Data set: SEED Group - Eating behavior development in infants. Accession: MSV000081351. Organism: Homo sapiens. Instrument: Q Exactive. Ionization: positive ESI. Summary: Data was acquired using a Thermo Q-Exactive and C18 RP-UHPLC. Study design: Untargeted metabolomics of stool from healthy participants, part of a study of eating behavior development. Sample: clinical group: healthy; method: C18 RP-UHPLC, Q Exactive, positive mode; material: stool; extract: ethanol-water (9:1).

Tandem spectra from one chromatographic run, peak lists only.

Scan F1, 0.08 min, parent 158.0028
BEGIN PEAKS
146.9612: 56
135.9453: 50
128.9506: 103
125.0025: 999
106.9919: 476
97.0076: 422
78.9971: 103
55.9348: 80
END PEAKS

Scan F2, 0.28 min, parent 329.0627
BEGIN PEAKS
329.0603: 999
311.0696: 28
310.1578: 28
306.0681: 45
305.1351: 26
305.0688: 28
293.1439: 19
288.0575: 27
287.0609: 21
284.1792: 22
244.0495: 22
225.1007: 36
213.1071: 24
209.1262: 336
174.0427: 30
167.1155: 98
118.0853: 30
100.0750: 19
END PEAKS

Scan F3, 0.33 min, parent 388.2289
BEGIN PEAKS
289.1604: 176
275.1449: 245
271.1496: 248
258.1371: 81
258.1178: 84
257.1345: 999
241.1104: 34
240.1077: 342
239.1240: 228
176.0768: 98
158.0663: 78
118.0863: 36
END PEAKS

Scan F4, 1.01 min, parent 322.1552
BEGIN PEAKS
322.1558: 168
305.1463: 37
304.1442: 323
303.1407: 999
280.1748: 36
277.0955: 38
227.0228: 34
159.0277: 66
END PEAKS

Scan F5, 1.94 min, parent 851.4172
BEGIN PEAKS
527.3116: 126
445.1863: 323
385.1647: 55
379.1539: 74
373.1646: 220
361.1656: 121
357.1696: 45
355.1541: 345
343.1541: 332
337.1435: 46
331.1538: 83
320.1565: 67
319.1536: 999
301.1426: 434
283.1315: 57
241.0858: 59
216.0907: 54
198.0802: 53
END PEAKS

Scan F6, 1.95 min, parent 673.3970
BEGIN PEAKS
430.2222: 106
429.2206: 999
393.1994: 45
316.1369: 84
309.1776: 94
270.1298: 70
267.1671: 101
196.0946: 65
154.0833: 38
END PEAKS

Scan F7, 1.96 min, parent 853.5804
BEGIN PEAKS
447.1986: 102
446.1899: 179
445.1862: 213
374.1682: 152
373.1668: 182
357.1605: 134
356.1570: 172
355.1540: 316
345.1578: 103
344.1564: 168
343.1534: 289
323.1967: 113
321.1573: 151
320.1570: 470
319.1537: 999
302.1469: 237
301.1429: 432
216.0918: 90
END PEAKS

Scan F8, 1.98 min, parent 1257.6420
BEGIN PEAKS
689.3643: 66
527.3127: 167
445.1865: 330
385.1653: 84
379.1535: 107
373.1649: 258
361.1646: 150
357.1701: 43
355.1543: 393
343.1541: 410
339.1593: 55
337.1419: 56
331.1530: 105
320.1562: 58
319.1537: 999
301.1426: 478
283.1318: 58
241.0854: 55
END PEAKS

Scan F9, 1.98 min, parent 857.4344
BEGIN PEAKS
452.2064: 39
451.2025: 657
429.2203: 97
361.1709: 235
343.1605: 236
331.1591: 53
323.1956: 36
301.1495: 79
290.1518: 54
289.1492: 999
230.0763: 35
176.0656: 149
END PEAKS

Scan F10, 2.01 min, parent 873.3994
BEGIN PEAKS
621.3141: 150
603.3048: 68
561.2950: 67
549.2950: 268
490.2167: 47
467.1745: 95
436.2099: 214
430.2250: 91
429.2215: 819
377.1364: 999
371.2200: 82
365.1349: 63
341.1332: 76
324.1983: 46
323.1956: 313
323.1245: 156
305.1235: 75
289.1493: 73
END PEAKS

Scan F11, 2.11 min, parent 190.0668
BEGIN PEAKS
190.0674: 395
177.0224: 39
169.0508: 47
168.0543: 173
163.0278: 40
161.0647: 999
152.0594: 75
148.0566: 45
147.0377: 85
146.0409: 63
139.0515: 509
138.0326: 120
126.0437: 162
117.0383: 55
86.0965: 43
84.9597: 58
56.9652: 67
END PEAKS

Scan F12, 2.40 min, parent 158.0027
BEGIN PEAKS
125.0025: 999
106.9920: 430
97.0076: 422
78.9972: 76
END PEAKS

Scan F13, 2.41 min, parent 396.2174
BEGIN PEAKS
396.2190: 897
307.1324: 97
263.1067: 127
220.0843: 41
219.0809: 218
205.0909: 129
194.0684: 124
193.0651: 999
167.0494: 33
149.0389: 239
147.0232: 146
137.0389: 107
131.0284: 59
123.0232: 251
121.0076: 167
END PEAKS

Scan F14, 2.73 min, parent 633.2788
BEGIN PEAKS
498.2303: 113
497.2269: 999
453.2007: 90
409.1747: 43
365.1484: 43
347.1380: 35
321.1218: 83
303.1109: 93
277.0954: 340
259.0850: 51
251.0801: 209
233.0696: 435
207.0540: 240
189.0433: 120
163.0278: 139
END PEAKS

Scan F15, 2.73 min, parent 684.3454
BEGIN PEAKS
498.2299: 105
497.2270: 999
453.2008: 84
409.1734: 39
365.1489: 34
347.1386: 35
321.1219: 76
303.1107: 88
277.0956: 290
259.0851: 39
251.0800: 186
249.1170: 47
233.0696: 342
207.0541: 191
189.0436: 81
163.0278: 110
133.0860: 32
89.0599: 56
END PEAKS

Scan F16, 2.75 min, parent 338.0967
BEGIN PEAKS
334.0945: 100
333.0912: 999
316.0837: 38
315.0801: 387
215.0495: 449
197.0387: 85
144.1383: 32
97.0076: 35
91.0541: 72
END PEAKS

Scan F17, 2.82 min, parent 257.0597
BEGIN PEAKS
252.0543: 40
234.9516: 39
234.0437: 112
229.0384: 628
214.0975: 90
212.0312: 34
211.0279: 999
193.0168: 63
187.0278: 72
186.1026: 160
169.0173: 124
151.0067: 43
86.0965: 59
84.9598: 30
56.9653: 578
END PEAKS

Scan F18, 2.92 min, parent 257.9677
BEGIN PEAKS
257.9674: 121
252.9623: 57
235.9512: 57
234.9516: 999
229.0385: 43
212.1277: 88
211.0278: 67
155.1179: 43
144.1020: 34
98.0964: 31
86.0965: 266
70.0654: 39
56.9652: 68
END PEAKS

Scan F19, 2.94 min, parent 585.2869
BEGIN PEAKS
585.2886: 999
527.2921: 9
526.2894: 18
486.3061: 7
485.3010: 17
293.1422: 43
277.0956: 23
251.0799: 18
233.0697: 25
207.0544: 22
189.0433: 10
163.0280: 14
END PEAKS

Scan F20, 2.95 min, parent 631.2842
BEGIN PEAKS
586.2828: 122
585.2794: 999
541.2538: 77
391.1638: 66
365.1483: 106
347.1378: 97
321.1217: 208
303.1106: 95
277.0954: 576
259.0852: 84
251.0799: 393
233.0695: 812
207.0540: 505
189.0434: 243
181.0384: 56
163.0278: 280
145.0172: 61
119.0015: 57
END PEAKS

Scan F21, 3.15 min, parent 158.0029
BEGIN PEAKS
125.0024: 999
106.9919: 431
97.0075: 434
78.9971: 82
56.9652: 37
END PEAKS

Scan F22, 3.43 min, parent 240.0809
BEGIN PEAKS
240.0808: 86
236.0789: 39
235.0756: 999
217.0651: 382
207.0808: 56
199.0540: 31
189.0700: 34
125.0025: 80
111.0804: 116
106.9919: 42
93.0698: 32
89.0597: 47
83.0856: 182
END PEAKS

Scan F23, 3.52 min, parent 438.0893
BEGIN PEAKS
433.0845: 67
416.0764: 88
415.0735: 999
397.0627: 436
353.1273: 150
336.1198: 41
335.1163: 541
333.1005: 80
317.1052: 119
268.9999: 78
250.9893: 60
207.0539: 80
201.0434: 47
189.0434: 228
171.0329: 56
89.0598: 67
85.0285: 44
56.9652: 38
END PEAKS

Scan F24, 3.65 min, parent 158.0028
BEGIN PEAKS
125.0024: 999
106.9919: 442
97.0075: 424
78.9971: 93
END PEAKS

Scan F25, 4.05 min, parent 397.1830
BEGIN PEAKS
397.1831: 999
379.2997: 67
379.2475: 50
335.2565: 60
251.1793: 63
159.1171: 59
145.1011: 63
135.1168: 52
121.1011: 62
119.0856: 64
109.1012: 95
107.0857: 74
105.0699: 57
95.0855: 114
93.0699: 74
89.0597: 58
81.0701: 111
67.0545: 50
END PEAKS

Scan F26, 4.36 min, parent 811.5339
BEGIN PEAKS
405.2634: 258
389.2661: 99
388.2560: 255
387.2528: 999
371.2562: 129
370.2456: 223
369.2424: 798
353.2459: 113
352.2351: 240
351.2318: 913
333.2206: 135
324.2403: 105
323.2363: 396
306.2286: 73
305.2256: 277
243.1377: 98
195.1166: 71
159.1168: 88
END PEAKS

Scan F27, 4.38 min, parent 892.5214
BEGIN PEAKS
447.3463: 54
406.2669: 99
405.2635: 927
390.2997: 102
388.2562: 84
387.2529: 890
374.2768: 119
373.2737: 999
370.2456: 63
369.2424: 553
355.2630: 410
352.2350: 52
351.2318: 591
337.2524: 63
333.2201: 71
323.2366: 261
305.2252: 131
159.1168: 73
END PEAKS

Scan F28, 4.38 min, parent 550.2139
BEGIN PEAKS
528.2014: 104
527.1984: 922
509.1878: 351
491.1772: 54
448.2453: 62
447.2418: 631
430.2344: 100
429.2313: 999
411.2200: 302
404.2794: 65
399.3271: 53
393.2098: 157
388.2850: 56
199.1481: 49
195.9584: 72
190.9533: 53
172.9428: 77
81.0700: 85
END PEAKS

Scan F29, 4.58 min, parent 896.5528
BEGIN PEAKS
424.3056: 176
392.3159: 156
390.2722: 66
389.2686: 555
371.2581: 429
358.2827: 63
357.2788: 591
354.2509: 93
353.2476: 999
335.2364: 391
317.2258: 128
297.1842: 51
271.1689: 227
253.1584: 117
245.1533: 120
235.1480: 90
227.1429: 48
209.1327: 40
END PEAKS

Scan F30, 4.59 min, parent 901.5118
BEGIN PEAKS
447.2722: 48
430.2648: 92
429.2611: 999
427.2455: 31
411.2502: 53
397.2711: 291
90.0550: 135
88.0757: 35
END PEAKS

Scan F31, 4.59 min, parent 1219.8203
BEGIN PEAKS
407.2793: 43
390.2720: 50
389.2686: 480
372.2614: 44
371.2581: 425
354.2509: 110
353.2477: 999
336.2401: 45
335.2365: 422
317.2260: 150
297.1842: 50
285.1842: 38
271.1689: 255
253.1584: 124
245.1534: 135
235.1481: 87
227.1429: 55
209.1325: 38
END PEAKS

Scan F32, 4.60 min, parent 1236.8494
BEGIN PEAKS
425.3089: 45
424.3055: 395
407.2791: 198
390.2721: 67
389.2686: 644
372.2615: 42
371.2581: 405
354.2511: 104
353.2477: 999
336.2398: 38
335.2364: 354
317.2260: 108
297.1842: 38
271.1688: 205
253.1585: 90
245.1533: 102
235.1481: 53
227.1431: 32
END PEAKS

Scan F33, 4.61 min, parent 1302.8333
BEGIN PEAKS
424.3056: 219
408.2824: 110
407.2791: 999
392.3159: 99
390.2713: 78
389.2687: 646
371.2579: 393
369.2436: 67
357.2787: 261
354.2508: 103
353.2475: 888
335.2362: 240
317.2262: 59
307.2410: 130
271.1693: 100
253.1582: 66
245.1537: 58
243.1379: 117
END PEAKS

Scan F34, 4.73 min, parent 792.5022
BEGIN PEAKS
389.2285: 71
371.2177: 193
353.2068: 74
324.1992: 82
323.1962: 999
310.2118: 39
277.1904: 94
245.1858: 115
212.1280: 36
210.1124: 149
194.1175: 32
164.1069: 206
86.0965: 171
84.0444: 34
81.0335: 40
END PEAKS

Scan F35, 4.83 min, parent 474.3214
BEGIN PEAKS
474.3248: 655
457.3046: 113
456.3119: 570
439.3047: 135
438.3005: 999
420.2896: 158
165.0912: 280
159.1168: 104
145.1011: 98
140.1070: 124
133.1012: 97
119.0857: 99
109.1013: 124
109.0648: 100
107.0855: 120
95.0856: 179
93.0699: 102
81.0700: 158
END PEAKS

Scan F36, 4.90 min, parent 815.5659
BEGIN PEAKS
374.2776: 42
373.2740: 383
372.2615: 43
371.2584: 357
356.2667: 111
355.2635: 999
353.2479: 181
337.2525: 60
335.2371: 55
319.2421: 44
245.1535: 52
227.1434: 34
213.1637: 55
199.1482: 35
159.1169: 45
145.1012: 38
END PEAKS

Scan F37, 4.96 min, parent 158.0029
BEGIN PEAKS
125.0025: 999
106.9920: 408
97.0076: 425
78.9972: 75
END PEAKS

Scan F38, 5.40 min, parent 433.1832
BEGIN PEAKS
428.1781: 47
423.1724: 93
415.3230: 62
406.1650: 98
405.1617: 999
397.3113: 48
388.1541: 59
387.6533: 46
387.1512: 636
378.1455: 56
369.1400: 83
351.1282: 67
177.0910: 147
151.0732: 44
137.0575: 109
109.0992: 46
95.0836: 69
81.0683: 57
END PEAKS

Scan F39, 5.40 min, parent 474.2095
BEGIN PEAKS
428.1775: 134
423.1723: 85
410.1667: 54
406.1649: 80
405.1618: 999
387.1512: 355
369.1394: 46
351.1273: 46
173.1324: 32
END PEAKS

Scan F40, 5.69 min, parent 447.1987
BEGIN PEAKS
442.1934: 42
437.1882: 113
420.1811: 83
419.1776: 999
402.1698: 55
401.6686: 65
401.1671: 685
392.6645: 40
392.1620: 73
383.1553: 96
365.1439: 78
249.1849: 37
191.1066: 46
165.0912: 32
151.0754: 93
109.1012: 43
95.0856: 47
81.0701: 38
END PEAKS

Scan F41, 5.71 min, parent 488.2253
BEGIN PEAKS
442.1936: 108
437.1883: 94
424.1826: 41
420.1810: 88
419.1778: 999
401.1671: 346
383.1559: 40
365.1435: 54
END PEAKS

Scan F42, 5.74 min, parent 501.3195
BEGIN PEAKS
387.2899: 312
201.1637: 636
191.1066: 272
173.1327: 162
159.1169: 263
151.0755: 999
145.1012: 349
133.1011: 178
131.0856: 269
121.1011: 196
119.0856: 284
107.0856: 213
105.0699: 181
95.0855: 248
93.0700: 208
81.0700: 245
79.0544: 157
67.0546: 179
END PEAKS

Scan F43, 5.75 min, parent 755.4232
BEGIN PEAKS
755.4236: 93
448.2455: 103
447.2421: 999
430.2354: 45
429.2312: 480
411.2198: 41
133.0861: 35
126.0219: 114
89.0597: 75
87.0440: 36
END PEAKS

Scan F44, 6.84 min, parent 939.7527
BEGIN PEAKS
640.4906: 33
639.4876: 256
375.2418: 54
358.2349: 48
357.2314: 756
340.2242: 64
339.2209: 999
321.2097: 367
END PEAKS

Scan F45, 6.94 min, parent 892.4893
BEGIN PEAKS
395.2944: 559
335.2726: 999
159.1168: 526
145.1010: 652
133.1010: 541
131.0855: 720
121.1011: 568
119.0855: 659
107.0854: 594
105.0698: 645
103.0389: 556
95.0854: 819
93.0698: 652
91.0541: 599
89.0597: 730
81.0700: 717
79.0543: 501
67.0545: 590
END PEAKS

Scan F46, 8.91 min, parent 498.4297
BEGIN PEAKS
498.4310: 999
374.1402: 7
226.9515: 144
222.1478: 13
208.1336: 35
200.9026: 6
199.1694: 45
196.1336: 38
171.9384: 6
164.1435: 6
158.9642: 136
95.0855: 6
90.9766: 185
END PEAKS

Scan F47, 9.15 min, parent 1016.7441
BEGIN PEAKS
255.2316: 163
228.2040: 51
227.2006: 999
199.1691: 175
89.0597: 31
END PEAKS

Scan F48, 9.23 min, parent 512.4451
BEGIN PEAKS
512.4460: 999
209.1367: 5
208.1332: 38
196.1333: 26
END PEAKS

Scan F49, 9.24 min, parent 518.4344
BEGIN PEAKS
518.4348: 999
264.2671: 34
165.0910: 41
71.9390: 9
60.0342: 8
57.0704: 8
53.9816: 7
END PEAKS
